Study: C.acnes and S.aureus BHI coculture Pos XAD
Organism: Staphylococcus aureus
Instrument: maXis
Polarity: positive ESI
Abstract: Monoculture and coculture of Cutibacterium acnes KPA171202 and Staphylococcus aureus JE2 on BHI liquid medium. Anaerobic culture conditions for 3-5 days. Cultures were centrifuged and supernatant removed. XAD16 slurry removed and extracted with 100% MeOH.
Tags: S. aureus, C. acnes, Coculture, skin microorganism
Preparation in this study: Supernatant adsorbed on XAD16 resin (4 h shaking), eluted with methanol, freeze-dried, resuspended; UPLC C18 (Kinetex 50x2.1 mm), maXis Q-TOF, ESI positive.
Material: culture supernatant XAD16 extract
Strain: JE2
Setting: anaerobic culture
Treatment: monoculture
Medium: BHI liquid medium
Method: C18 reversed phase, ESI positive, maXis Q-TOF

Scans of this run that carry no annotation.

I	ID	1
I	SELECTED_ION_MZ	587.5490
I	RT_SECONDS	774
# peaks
152.0936; I=2 | 169.0396; I=3 | 176.1170; I=3 | 193.9393; I=3
205.0318; I=3 | 217.0836; I=3 | 339.0695; I=2 | 343.2311; I=3
366.1995; I=2 | 414.1882; I=3 | 437.1804; I=4 | 439.1722; I=3
509.2771; I=2 | 587.5483; I=100

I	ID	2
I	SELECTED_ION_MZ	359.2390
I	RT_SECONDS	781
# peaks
186.0732; I=6 | 287.1171; I=5 | 289.1298; I=5 | 359.2376; I=100

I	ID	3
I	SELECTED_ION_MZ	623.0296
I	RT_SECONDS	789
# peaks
289.9380; I=8 | 331.9543; I=8 | 351.9598; I=7 | 353.9572; I=5
393.9710; I=14 | 413.9781; I=14 | 415.9706; I=15 | 455.9874; I=16
475.9934; I=20 | 477.9899; I=32 | 540.0054; I=93 | 541.0085; I=12
558.0168; I=28 | 623.0323; I=100

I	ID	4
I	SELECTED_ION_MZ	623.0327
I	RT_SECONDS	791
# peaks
289.9393; I=7 | 331.9535; I=15 | 353.9529; I=6 | 393.9688; I=21
413.9750; I=16 | 415.9740; I=10 | 455.9868; I=14 | 475.9913; I=19
477.9893; I=35 | 478.9812; I=5 | 540.0048; I=88 | 541.0097; I=12
558.0165; I=29 | 623.0314; I=100

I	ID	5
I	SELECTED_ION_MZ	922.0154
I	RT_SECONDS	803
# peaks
171.0742; I=7 | 197.0439; I=7 | 204.0844; I=13 | 213.1255; I=8
229.1562; I=21 | 230.1109; I=8 | 230.1506; I=7 | 245.1123; I=11
274.0905; I=24 | 275.0878; I=8 | 284.1242; I=7 | 440.2527; I=10
448.2086; I=8 | 922.0181; I=100

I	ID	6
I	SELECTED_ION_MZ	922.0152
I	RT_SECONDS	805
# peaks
140.0671; I=8 | 196.0612; I=9 | 204.0873; I=10 | 229.1103; I=8
229.1274; I=14 | 229.1524; I=18 | 230.1114; I=14 | 245.1115; I=10
274.0915; I=24 | 292.1058; I=9 | 324.1569; I=9 | 439.1968; I=8
440.2480; I=10 | 922.0195; I=100

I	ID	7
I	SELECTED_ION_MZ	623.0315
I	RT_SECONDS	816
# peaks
289.9416; I=6 | 331.9525; I=14 | 351.9596; I=9 | 393.9695; I=25
413.9770; I=14 | 415.9739; I=13 | 455.9864; I=22 | 457.9808; I=7
475.9950; I=22 | 477.9897; I=40 | 540.0062; I=100 | 541.0081; I=12
558.0185; I=30 | 623.0331; I=91

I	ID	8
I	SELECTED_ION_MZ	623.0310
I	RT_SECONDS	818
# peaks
289.9426; I=8 | 331.9538; I=13 | 351.9605; I=10 | 393.9694; I=21
413.9754; I=16 | 415.9718; I=13 | 455.9862; I=17 | 457.9811; I=7
475.9933; I=24 | 477.9902; I=42 | 540.0054; I=97 | 541.0093; I=12
558.0146; I=34 | 623.0319; I=100
